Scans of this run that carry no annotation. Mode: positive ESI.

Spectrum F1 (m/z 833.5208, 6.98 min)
- VERY STRONG, 50-100%: 833.5176
- STRONG, 20-50%: 283.2631,831.0383,831.5402
- MEDIUM, 5-20%: 133.0853,284.2660
- WEAK, 0-5%: 87.0434,89.0567,177.1116,285.2803,353.2191,822.5358,823.0226,830.5198

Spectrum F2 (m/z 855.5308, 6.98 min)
- VERY STRONG, 50-100%: 853.5859
- STRONG, 20-50%: 855.5315
- MEDIUM, 5-20%: 283.2623,853.0508
- WEAK, 0-5%: 89.0591,133.0830,852.5436

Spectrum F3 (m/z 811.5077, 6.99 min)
- VERY STRONG, 50-100%: 809.5598
- STRONG, 20-50%: 811.5063
- MEDIUM, 5-20%: 283.2636,809.0285
- WEAK, 0-5%: 184.0732,284.2683

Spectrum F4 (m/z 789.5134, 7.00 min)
- VERY STRONG, 50-100%: 283.2637
- STRONG, 20-50%: 787.0120,787.5169
- MEDIUM, 5-20%: 89.0579,133.0850,177.1139,221.1365,284.2659,285.2742,786.4896,787.5734,788.0126
- WEAK, 0-5%: 131.0689,184.0734

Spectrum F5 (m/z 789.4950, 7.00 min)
- VERY STRONG, 50-100%: 789.4908
- STRONG, 20-50%: 283.2637,787.0122,787.5154
- MEDIUM, 5-20%: 89.0579,133.0857,177.1126,284.2679
- WEAK, 0-5%: 184.0729,265.1624,753.4499,786.4890,787.4498,787.5839

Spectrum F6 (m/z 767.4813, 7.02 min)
- VERY STRONG, 50-100%: 765.5334
- STRONG, 20-50%: 283.2634,767.4783
- MEDIUM, 5-20%: 764.9995
- WEAK, 0-5%: 89.0585,133.0858,177.1128,284.2692

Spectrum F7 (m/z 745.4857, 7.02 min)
- VERY STRONG, 50-100%: 283.2637,743.4871
- STRONG, 20-50%: 89.0580,284.2667,742.9838
- MEDIUM, 5-20%: 133.0850,177.1120,221.1389,243.1502,483.3704,709.4191,734.4740,742.4512,743.5496

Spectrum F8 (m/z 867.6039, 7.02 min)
- VERY STRONG, 50-100%: 867.6035
- WEAK, 0-5%: 89.0586,177.1124,184.0747,863.5717,863.6507,864.5737,864.6459,865.5119,865.5780,865.6578

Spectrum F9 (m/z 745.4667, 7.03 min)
- VERY STRONG, 50-100%: 745.4658
- STRONG, 20-50%: 283.2631,742.9863,743.4890
- MEDIUM, 5-20%: 89.0575,133.0864,284.2688,709.4197
- WEAK, 0-5%: 177.1093,221.1384,265.1620,710.4246,734.4746,742.4559

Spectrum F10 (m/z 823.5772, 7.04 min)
- VERY STRONG, 50-100%: 823.5761
- WEAK, 0-5%: 184.0769,283.2632,819.5474,819.6223,820.5530,820.6254,821.5528

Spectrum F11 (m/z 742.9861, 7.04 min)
- VERY STRONG, 50-100%: 283.2644,742.9857
- STRONG, 20-50%: 89.0581,284.2654
- MEDIUM, 5-20%: 133.0848,177.1119,483.3622,709.4197,710.4123,739.9284,740.4258,740.5178,741.0135,741.4537

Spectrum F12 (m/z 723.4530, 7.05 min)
- VERY STRONG, 50-100%: 721.5067,723.4526
- STRONG, 20-50%: 283.2643,720.9738
- MEDIUM, 5-20%: 284.2663
- WEAK, 0-5%: 89.0579,133.0842,177.1123,243.1507,307.2570,712.4625,719.5089,720.4420

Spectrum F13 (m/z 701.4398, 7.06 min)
- VERY STRONG, 50-100%: 701.4376
- STRONG, 20-50%: 283.2636,698.9626,699.4633
- MEDIUM, 5-20%: 89.0582,133.0861,284.2663,665.3917
- WEAK, 0-5%: 144.0770,177.1094,221.1371,666.3997,690.4426,698.4271

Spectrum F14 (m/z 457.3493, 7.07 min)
- VERY STRONG, 50-100%: 457.3495
- MEDIUM, 5-20%: 455.3502
- WEAK, 0-5%: 97.1005,133.0883,145.1066,170.1072,421.3477,437.3434,438.3970,439.3541,454.9465

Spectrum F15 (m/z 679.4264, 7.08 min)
- VERY STRONG, 50-100%: 677.4785,679.4252
- STRONG, 20-50%: 283.2636,676.9459
- MEDIUM, 5-20%: 284.2675
- WEAK, 0-5%: 87.0429,89.0574,117.0903,133.0853,177.1127,221.1358,668.4333,668.9370,676.4176

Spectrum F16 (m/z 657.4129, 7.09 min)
- VERY STRONG, 50-100%: 657.4134
- STRONG, 20-50%: 283.2632,655.4337
- MEDIUM, 5-20%: 133.0847,284.2696,621.3646,654.4050,654.9288
- WEAK, 0-5%: 85.0988,177.1146,249.0413,622.3754,646.4263,647.4211

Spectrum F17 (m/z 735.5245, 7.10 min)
- VERY STRONG, 50-100%: 735.5230
- WEAK, 0-5%: 89.0592,177.1082,731.4912,731.5677,732.4930,732.5722,733.4338,733.5011

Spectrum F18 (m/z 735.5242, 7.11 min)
- VERY STRONG, 50-100%: 735.5228
- WEAK, 0-5%: 133.0844,731.4998,731.5717,732.4952,732.5747,733.5026

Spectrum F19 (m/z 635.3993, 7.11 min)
- VERY STRONG, 50-100%: 635.3992
- STRONG, 20-50%: 283.2646,633.4519
- MEDIUM, 5-20%: 133.0855,284.2667,632.3849,632.9183
- WEAK, 0-5%: 87.0429,89.0574,177.1116,184.0738,309.2786,624.4255,624.9024

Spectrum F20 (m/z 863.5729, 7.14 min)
- VERY STRONG, 50-100%: 863.5718
- WEAK, 0-5%: 89.0573,133.0863,221.1360,309.2783,310.2818,311.2843,581.3125,653.3383,859.6175,860.5434,860.6171,861.5307,861.5684

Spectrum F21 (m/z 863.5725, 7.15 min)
- VERY STRONG, 50-100%: 863.5721
- WEAK, 0-5%: 89.0577,133.0849,177.1129,309.2796,310.2878,311.2877,581.3099,842.5986,859.6113,860.5181,860.5683,860.6251,861.5598

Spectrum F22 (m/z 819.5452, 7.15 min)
- VERY STRONG, 50-100%: 819.5449
- WEAK, 0-5%: 89.0565,177.1123,184.0747,185.0798,215.1329,309.2755,310.2863,537.2934,815.6998,816.0356,816.5729,816.6026,817.5296

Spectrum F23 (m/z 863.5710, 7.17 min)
- VERY STRONG, 50-100%: 863.5710
- WEAK, 0-5%: 87.0418,89.0587,133.0835,197.2249,285.2786,307.2628,309.2798,310.2840,581.3192,860.5388,860.5898,861.5619,862.0534

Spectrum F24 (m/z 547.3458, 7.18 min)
- VERY STRONG, 50-100%: 547.3480
- STRONG, 20-50%: 283.2653
- MEDIUM, 5-20%: 89.0590,284.2650,307.2599,309.2717,545.3358,545.3985,545.8437
- WEAK, 0-5%: 133.0827,285.2682,528.2305,536.3593,544.3391

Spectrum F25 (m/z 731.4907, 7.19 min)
- VERY STRONG, 50-100%: 731.4922
- WEAK, 0-5%: 89.0572,103.0708,133.0849,177.1112,184.0721,293.0679,329.3051,449.2341,713.5437,728.4473,728.5004,728.9495,729.4373

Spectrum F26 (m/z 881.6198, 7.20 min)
- VERY STRONG, 50-100%: 881.6204
- WEAK, 0-5%: 177.1131,283.2586,297.2735,309.2848,310.2841,571.2732,877.5534,877.6703,878.5569,878.6553,879.5095,879.5587,879.6113

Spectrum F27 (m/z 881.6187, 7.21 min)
- VERY STRONG, 50-100%: 881.6190
- WEAK, 0-5%: 89.0583,155.1056,184.0746,199.1409,309.2804,819.5499,863.0060,877.5547,877.6791,878.5352,878.6716,879.5619,879.6064

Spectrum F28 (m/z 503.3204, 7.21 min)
- VERY STRONG, 50-100%: 503.3181
- STRONG, 20-50%: 283.2644,501.3754
- MEDIUM, 5-20%: 89.0581,99.0794,177.1138,284.2613,500.3095,500.8106,501.3095,501.8116
- WEAK, 0-5%: 133.0822,265.1624,307.2638

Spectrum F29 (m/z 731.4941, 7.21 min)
- VERY STRONG, 50-100%: 731.4907
- WEAK, 0-5%: 85.0998,89.0576,133.0844,177.1136,309.2818,310.2834,449.2260,713.5403,728.4736,728.9494,729.4484,729.5576,729.9471

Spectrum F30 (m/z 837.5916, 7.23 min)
- VERY STRONG, 50-100%: 837.5915
- WEAK, 0-5%: 184.0727,215.1261,283.2671,297.2795,309.2762,733.4980,833.5468,833.6414,833.9791,834.4775,834.5280,834.6471,835.5335

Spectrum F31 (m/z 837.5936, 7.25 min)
- VERY STRONG, 50-100%: 837.5917
- WEAK, 0-5%: 89.0592,133.0830,309.2795,817.4521,833.4984,833.6414,834.0454,834.5244,834.6477,835.4564,835.5574,835.6412,836.0163

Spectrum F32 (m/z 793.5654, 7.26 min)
- VERY STRONG, 50-100%: 793.5654
- WEAK, 0-5%: 89.0561,151.1106,283.2642,309.2812,789.4474,789.5041,789.6092,790.0052,790.5179,790.5597,790.6127,791.4708,791.5440

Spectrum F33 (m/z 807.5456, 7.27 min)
- VERY STRONG, 50-100%: 807.5458
- WEAK, 0-5%: 133.0846,184.0740,283.2631,284.2684,551.3061,803.6035,804.5184,804.6015,805.0121,805.5197,805.5860

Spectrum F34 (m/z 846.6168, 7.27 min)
- VERY STRONG, 50-100%: 283.2636
- STRONG, 20-50%: 846.6203
- MEDIUM, 5-20%: 133.0836,184.0727,284.2670
- WEAK, 0-5%: 177.1149,285.2765,309.2839,785.5586,811.4910,829.5974,843.5233,843.5843,844.5216

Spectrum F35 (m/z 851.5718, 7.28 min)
- VERY STRONG, 50-100%: 851.5731
- WEAK, 0-5%: 89.0584,133.0863,184.0720,215.1254,283.2628,284.2650,309.2791,847.5621,847.6166,848.5326,848.6639,849.0431,849.5441

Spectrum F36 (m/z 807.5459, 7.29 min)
- VERY STRONG, 50-100%: 807.5459
- WEAK, 0-5%: 184.0739,283.2635,284.2681,309.2793,551.3007,803.5273,803.5955,804.5119,804.5923,805.0149,805.5180,806.0236

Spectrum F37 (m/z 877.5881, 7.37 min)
- VERY STRONG, 50-100%: 877.5888
- WEAK, 0-5%: 85.1011,89.0580,133.0847,309.2780,310.2816,311.2986,595.3306,873.6381,874.5648,874.6411,875.5807

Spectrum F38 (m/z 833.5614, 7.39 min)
- VERY STRONG, 50-100%: 833.5608
- WEAK, 0-5%: 133.0847,309.2784,310.2845,551.3011,829.6091,830.6072,831.5563

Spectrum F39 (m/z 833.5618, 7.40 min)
- VERY STRONG, 50-100%: 833.5615
- WEAK, 0-5%: 133.0842,184.0767,309.2764,310.2810,551.3046,829.6106,830.6100

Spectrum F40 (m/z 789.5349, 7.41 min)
- VERY STRONG, 50-100%: 789.5348
- WEAK, 0-5%: 184.0739,309.2780,310.2823,507.2751,785.5852,786.5886

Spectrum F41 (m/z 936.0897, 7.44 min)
- VERY STRONG, 50-100%: 936.0886
- STRONG, 20-50%: 311.2953,933.1069
- MEDIUM, 5-20%: 312.2973,933.6144,934.1078
- WEAK, 0-5%: 89.0582,133.0855,177.1129,309.2800,902.5745,903.0836,924.6069,932.6044

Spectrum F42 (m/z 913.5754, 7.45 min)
- VERY STRONG, 50-100%: 913.5739
- STRONG, 20-50%: 311.2951,911.0949,911.5992
- MEDIUM, 5-20%: 312.2975,909.6159
- WEAK, 0-5%: 89.0585,133.0858,177.1110,221.1405,309.2787,313.2997,902.5878,910.6093

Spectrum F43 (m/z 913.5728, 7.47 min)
- VERY STRONG, 50-100%: 913.5729
- STRONG, 20-50%: 311.2940,911.0942,911.5977
- MEDIUM, 5-20%: 312.2961,909.6236,910.6326
- WEAK, 0-5%: 89.0565,133.0848,166.0907,177.1140,880.5706,881.0733,910.5773

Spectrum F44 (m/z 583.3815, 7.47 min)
- VERY STRONG, 50-100%: 311.2943,583.3809
- STRONG, 20-50%: 133.0851
- MEDIUM, 5-20%: 89.0577,177.1123,221.1381,312.2968,319.1383,581.3506
- WEAK, 0-5%: 102.0655,124.0815,146.0933,155.0983,525.3771

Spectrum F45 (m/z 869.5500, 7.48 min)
- VERY STRONG, 50-100%: 869.5467
- STRONG, 20-50%: 311.2949
- MEDIUM, 5-20%: 312.2979,867.0672,867.5692
- WEAK, 0-5%: 89.0582,133.0852,144.0757,177.1112,313.3049,377.2145,865.5922,866.0931,866.5912

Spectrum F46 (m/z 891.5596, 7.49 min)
- VERY STRONG, 50-100%: 891.5593
- STRONG, 20-50%: 311.2950,889.5826
- MEDIUM, 5-20%: 889.0816
- WEAK, 0-5%: 89.0592,133.0833,177.1115,312.2963,377.2085,858.5514,859.0558,880.5781,887.5740,888.5729

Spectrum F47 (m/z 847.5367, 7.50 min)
- VERY STRONG, 50-100%: 847.5330
- STRONG, 20-50%: 311.2944,845.0535,845.5564
- MEDIUM, 5-20%: 312.2987
- WEAK, 0-5%: 89.0599,133.0851,177.1123,265.1671,287.1751,836.5413,837.0418,837.5431,844.5225

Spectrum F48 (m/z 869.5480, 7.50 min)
- VERY STRONG, 50-100%: 869.5475
- STRONG, 20-50%: 311.2953
- MEDIUM, 5-20%: 865.5905,867.0671,867.5729
- WEAK, 0-5%: 89.0571,133.0828,144.0772,177.1118,221.1368,312.2990,836.5442,866.0898,866.6123

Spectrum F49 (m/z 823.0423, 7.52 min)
- VERY STRONG, 50-100%: 311.2942,823.0427
- STRONG, 20-50%: 312.2984
- MEDIUM, 5-20%: 89.0587,133.0866,177.1129,221.1391,819.5759,820.5699,821.0660
- WEAK, 0-5%: 265.1641,377.2131,814.5327,815.0361

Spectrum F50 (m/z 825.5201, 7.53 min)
- VERY STRONG, 50-100%: 825.5190
- STRONG, 20-50%: 311.2948,823.0406,823.5442
- MEDIUM, 5-20%: 312.2997,821.5674
- WEAK, 0-5%: 89.0582,133.0858,184.0742,221.1380,793.0157,814.5258,822.5244,822.5673

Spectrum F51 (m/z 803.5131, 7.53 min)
- VERY STRONG, 50-100%: 803.5076
- STRONG, 20-50%: 311.2949
- MEDIUM, 5-20%: 312.2979,801.0254,801.5283
- WEAK, 0-5%: 89.0582,133.0847,144.0788,177.1123,184.0733,221.1363,265.1663,309.2798,800.5016

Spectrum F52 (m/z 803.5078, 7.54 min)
- VERY STRONG, 50-100%: 803.5063
- STRONG, 20-50%: 311.2952,801.0308
- MEDIUM, 5-20%: 312.2967,801.5313
- WEAK, 0-5%: 89.0579,133.0854,177.1128,184.0737,313.3017,377.2164,421.2413,792.5214,793.0131

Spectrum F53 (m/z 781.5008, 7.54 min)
- VERY STRONG, 50-100%: 781.4931
- STRONG, 20-50%: 311.2951,779.0145
- MEDIUM, 5-20%: 312.2981,779.5176
- WEAK, 0-5%: 89.0584,133.0849,177.1127,221.1369,265.1646,770.5013,777.5389,778.5392,778.5779

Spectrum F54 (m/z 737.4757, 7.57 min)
- VERY STRONG, 50-100%: 737.4661
- STRONG, 20-50%: 311.2955
- MEDIUM, 5-20%: 312.3001,734.9868,735.4919
- WEAK, 0-5%: 89.0574,133.0851,177.1134,221.1400,313.3026,726.4770,726.9762,733.5065,734.5140

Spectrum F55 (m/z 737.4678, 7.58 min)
- VERY STRONG, 50-100%: 737.4669
- STRONG, 20-50%: 311.2943,734.9885
- MEDIUM, 5-20%: 735.4916
- WEAK, 0-5%: 89.0578,133.0848,177.1129,312.2976,313.3013,726.4781,726.9744,733.5134,734.4625,734.5089

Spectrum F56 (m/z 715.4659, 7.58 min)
- VERY STRONG, 50-100%: 311.2953
- STRONG, 20-50%: 312.2969,712.9756,713.4763
- MEDIUM, 5-20%: 89.0583,133.0854,177.1122,221.1397
- WEAK, 0-5%: 199.1268,265.1644,313.3034,704.4637,704.9547

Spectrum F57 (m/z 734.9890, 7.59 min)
- VERY STRONG, 50-100%: 311.2948,734.9885
- STRONG, 20-50%: 312.2983
- MEDIUM, 5-20%: 89.0587,133.0854,177.1129,726.4788,726.9799,727.4788,732.5127,733.0139
- WEAK, 0-5%: 313.3028,731.4261,731.5062

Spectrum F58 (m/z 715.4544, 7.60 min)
- VERY STRONG, 50-100%: 715.4545
- STRONG, 20-50%: 712.9763
- MEDIUM, 5-20%: 311.2947,713.4787
- WEAK, 0-5%: 89.0583,133.0840,177.1116,199.1269,221.1403,312.2982,704.4633,704.9672,705.4637,712.4319

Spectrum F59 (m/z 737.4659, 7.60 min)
- VERY STRONG, 50-100%: 737.4669
- STRONG, 20-50%: 311.2948,734.9884
- MEDIUM, 5-20%: 312.2971,733.5093,734.5054,735.4930
- WEAK, 0-5%: 89.0574,133.0848,177.1121,285.2784,309.2784,726.4720,726.9755

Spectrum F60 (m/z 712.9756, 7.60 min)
- VERY STRONG, 50-100%: 311.2939,712.9772
- STRONG, 20-50%: 312.2980
- MEDIUM, 5-20%: 89.0573,133.0867,177.1123,704.4576,704.9644,710.5002
- WEAK, 0-5%: 297.2770,309.2801,705.4679,710.9985,711.4374

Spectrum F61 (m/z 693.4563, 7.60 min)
- VERY STRONG, 50-100%: 311.2946
- STRONG, 20-50%: 312.2967,690.9636,691.4647
- MEDIUM, 5-20%: 89.0578,133.0852,177.1127,221.1396,690.4889
- WEAK, 0-5%: 199.1261,243.1515,682.4462,682.9537,690.4370

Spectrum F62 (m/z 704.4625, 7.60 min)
- VERY STRONG, 50-100%: 311.2950
- STRONG, 20-50%: 312.2987
- MEDIUM, 5-20%: 89.0586,133.0845,309.2776,343.2455,365.2593,701.4361,701.4753,702.9429,704.4656
- WEAK, 0-5%: 144.0758,254.1402,702.4733

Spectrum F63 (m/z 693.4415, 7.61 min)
- VERY STRONG, 50-100%: 693.4407
- STRONG, 20-50%: 311.2946
- MEDIUM, 5-20%: 312.2989,690.9634,691.4636
- WEAK, 0-5%: 89.0577,133.0853,177.1109,221.1406,682.4461,682.9525,689.4832,690.4333,690.4852

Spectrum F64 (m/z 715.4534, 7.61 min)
- VERY STRONG, 50-100%: 715.4550
- MEDIUM, 5-20%: 311.2944,312.2994,712.9741,713.4792
- WEAK, 0-5%: 89.0584,133.0849,210.1187,309.2774,387.2680,682.4556,704.4628,704.9590,712.4354

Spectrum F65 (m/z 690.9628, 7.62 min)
- VERY STRONG, 50-100%: 311.2950
- STRONG, 20-50%: 312.2983,690.9606
- MEDIUM, 5-20%: 89.0583,133.0866,177.1114,682.4519,688.4855
- WEAK, 0-5%: 155.0983,221.1417,309.2800,313.3041,682.9532,688.9828

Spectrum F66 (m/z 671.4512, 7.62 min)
- VERY STRONG, 50-100%: 311.2952
- STRONG, 20-50%: 312.2982
- MEDIUM, 5-20%: 89.0578,133.0849,177.1123,221.1382,668.9495,669.4520
- WEAK, 0-5%: 87.0420,199.1266,243.1509,313.3022,660.4433,668.4177

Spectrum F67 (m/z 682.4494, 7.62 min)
- VERY STRONG, 50-100%: 311.2951
- STRONG, 20-50%: 312.2973
- MEDIUM, 5-20%: 89.0578,133.0857,177.1121,232.1279,678.9244,679.4180,679.9196,680.4510,682.4401
- WEAK, 0-5%: 166.0889,210.1194,297.2773

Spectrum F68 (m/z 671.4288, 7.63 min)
- VERY STRONG, 50-100%: 671.4272
- STRONG, 20-50%: 311.2946
- MEDIUM, 5-20%: 312.2992,668.9493,669.4507
- WEAK, 0-5%: 89.0574,133.0851,177.1117,199.1255,221.1385,660.4352,660.9364,661.4414,668.4179

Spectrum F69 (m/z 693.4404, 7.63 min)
- VERY STRONG, 50-100%: 693.4401
- STRONG, 20-50%: 311.2953
- MEDIUM, 5-20%: 312.2979,690.4813,690.9613,691.4637
- WEAK, 0-5%: 89.0584,133.0854,166.0891,309.2769,682.4460,682.9487,683.4509,689.4825

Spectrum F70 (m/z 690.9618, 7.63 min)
- VERY STRONG, 50-100%: 311.2948,690.9639
- STRONG, 20-50%: 312.3006
- MEDIUM, 5-20%: 89.0568,133.0869,177.1122,283.2643,682.4404,682.9493,683.4494,687.4989,687.8897,688.4055,688.4879

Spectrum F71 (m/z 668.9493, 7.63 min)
- VERY STRONG, 50-100%: 311.2951,668.9492
- STRONG, 20-50%: 312.2971
- MEDIUM, 5-20%: 133.0851,184.0744,297.2785,660.4329,660.9370,666.4323,667.4192
- WEAK, 0-5%: 89.0589,177.1124,309.2770,313.3002

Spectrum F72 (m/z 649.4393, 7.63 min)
- VERY STRONG, 50-100%: 311.2950
- STRONG, 20-50%: 312.2982,646.9354
- MEDIUM, 5-20%: 89.0575,133.0850,177.1125,221.1402,646.4646,647.4403
- WEAK, 0-5%: 155.0975,265.1704,309.2773,638.4177,646.4012

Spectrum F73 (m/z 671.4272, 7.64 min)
- VERY STRONG, 50-100%: 671.4274
- MEDIUM, 5-20%: 311.2950,668.9503,669.4504
- WEAK, 0-5%: 89.0585,133.0845,166.0907,177.1128,312.2982,313.2998,660.4332,660.9362,661.4420,668.4158

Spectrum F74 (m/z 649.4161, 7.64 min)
- VERY STRONG, 50-100%: 649.4139
- STRONG, 20-50%: 311.2947
- MEDIUM, 5-20%: 312.2980,646.9353,647.4358
- WEAK, 0-5%: 89.0568,133.0850,177.1120,221.1353,313.3000,638.4237,638.9252,646.4022,646.4579

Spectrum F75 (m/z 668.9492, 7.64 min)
- VERY STRONG, 50-100%: 311.2951,668.9486
- STRONG, 20-50%: 312.2979
- MEDIUM, 5-20%: 89.0558,133.0852,184.0721,297.2790,660.4346,660.9355,661.4297,666.4736,667.4141
- WEAK, 0-5%: 665.8973,666.9797

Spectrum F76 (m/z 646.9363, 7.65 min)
- VERY STRONG, 50-100%: 311.2948
- STRONG, 20-50%: 646.9330
- MEDIUM, 5-20%: 89.0557,133.0854,177.1135,221.1389,312.2973,638.4265,638.9247
- WEAK, 0-5%: 232.1314,639.4271,643.4703,644.4663,644.9508

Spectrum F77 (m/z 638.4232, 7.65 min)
- VERY STRONG, 50-100%: 311.2948
- MEDIUM, 5-20%: 89.0552,133.0866,312.2978
- WEAK, 0-5%: 144.0777,177.1117,188.1040,210.1158,309.2778,377.2109,421.2400,634.8975,635.3879,636.3981

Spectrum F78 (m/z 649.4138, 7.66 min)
- VERY STRONG, 50-100%: 649.4139
- MEDIUM, 5-20%: 311.2950,646.9350,647.4406
- WEAK, 0-5%: 89.0581,133.0849,177.1122,210.1140,312.2970,638.4235,638.9197,645.8958,646.4104,646.4573

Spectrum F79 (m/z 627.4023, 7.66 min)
- VERY STRONG, 50-100%: 627.4014
- STRONG, 20-50%: 311.2952
- MEDIUM, 5-20%: 312.2982,624.9237,625.4277
- WEAK, 0-5%: 89.0574,133.0856,177.1149,221.1388,313.2988,439.3639,616.4109,616.9100,624.0354

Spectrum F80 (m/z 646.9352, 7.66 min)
- VERY STRONG, 50-100%: 311.2950
- STRONG, 20-50%: 312.2979,646.9365
- MEDIUM, 5-20%: 89.0581,133.0866,638.4249,638.9232,643.4705,644.4702
- WEAK, 0-5%: 177.1087,221.1399,313.2993,485.3123,639.4271

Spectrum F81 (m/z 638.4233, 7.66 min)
- VERY STRONG, 50-100%: 311.2953
- STRONG, 20-50%: 312.2990
- MEDIUM, 5-20%: 133.0885,177.1133,188.1028,232.1346,254.1427,297.2798,309.2808,621.3532,635.3876,635.4297,635.8918,636.3937

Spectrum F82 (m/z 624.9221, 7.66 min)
- VERY STRONG, 50-100%: 622.0289
- STRONG, 20-50%: 311.2957
- MEDIUM, 5-20%: 540.0043,623.0319,624.9221
- WEAK, 0-5%: 133.0849,247.9339,312.3003,331.9526,413.9769,477.9901,558.0146,616.4091

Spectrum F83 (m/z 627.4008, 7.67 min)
- VERY STRONG, 50-100%: 627.4007
- MEDIUM, 5-20%: 311.2951,624.9221,625.4260
- WEAK, 0-5%: 89.0584,133.0865,177.1140,210.1174,312.2978,365.2582,616.4103,616.9128,624.0328,624.3909

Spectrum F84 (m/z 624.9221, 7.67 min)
- VERY STRONG, 50-100%: 622.0284
- MEDIUM, 5-20%: 311.2943,540.0059,623.0327,624.9187
- WEAK, 0-5%: 312.2982,393.9694,477.9887,558.0164,616.4107

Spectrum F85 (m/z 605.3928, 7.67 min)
- VERY STRONG, 50-100%: 605.3871
- STRONG, 20-50%: 311.2947
- MEDIUM, 5-20%: 312.2982,602.4341,602.9073
- WEAK, 0-5%: 89.0587,133.0856,177.1125,221.1401,313.2998,594.3927,594.8942,602.3844,603.4174

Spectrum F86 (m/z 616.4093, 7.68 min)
- VERY STRONG, 50-100%: 311.2935
- MEDIUM, 5-20%: 89.0584,133.0854,177.1128,289.9444,312.2987,393.9706,477.9907,540.0064,613.3809,613.4313,613.8856,614.4335,616.4136

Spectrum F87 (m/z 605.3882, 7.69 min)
- VERY STRONG, 50-100%: 605.3870
- STRONG, 20-50%: 311.2954
- MEDIUM, 5-20%: 312.2977,602.4300,602.9101
- WEAK, 0-5%: 89.0586,133.0850,177.1119,188.1028,221.1387,594.3983,594.8996,602.3751,603.4173

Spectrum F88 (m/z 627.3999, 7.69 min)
- VERY STRONG, 50-100%: 627.4006
- STRONG, 20-50%: 311.2936
- MEDIUM, 5-20%: 312.3002,624.0351,624.9210,625.4229
- WEAK, 0-5%: 89.0591,133.0826,283.2674,309.2786,437.3386,616.4036,616.9109,623.8812

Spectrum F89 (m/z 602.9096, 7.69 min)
- VERY STRONG, 50-100%: 311.2943
- STRONG, 20-50%: 312.2985,602.9083
- MEDIUM, 5-20%: 89.0581,133.0858,188.1024,309.2837,594.3949,594.8976
- WEAK, 0-5%: 215.1250,276.1550,313.3044,595.3986,600.4499

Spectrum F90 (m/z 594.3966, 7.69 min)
- VERY STRONG, 50-100%: 311.2944
- MEDIUM, 5-20%: 89.0575,133.0848,188.1022,309.2794,312.2991,313.3014,343.2480,590.8637,591.3629
- WEAK, 0-5%: 177.1135,254.1408,591.4064,592.3787

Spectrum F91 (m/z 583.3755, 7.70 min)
- VERY STRONG, 50-100%: 583.3741
- STRONG, 20-50%: 311.2944
- MEDIUM, 5-20%: 312.2976,581.3977
- WEAK, 0-5%: 89.0582,133.0856,177.1115,199.1275,221.1381,572.3813,572.8837,573.3924,580.3689,580.8928
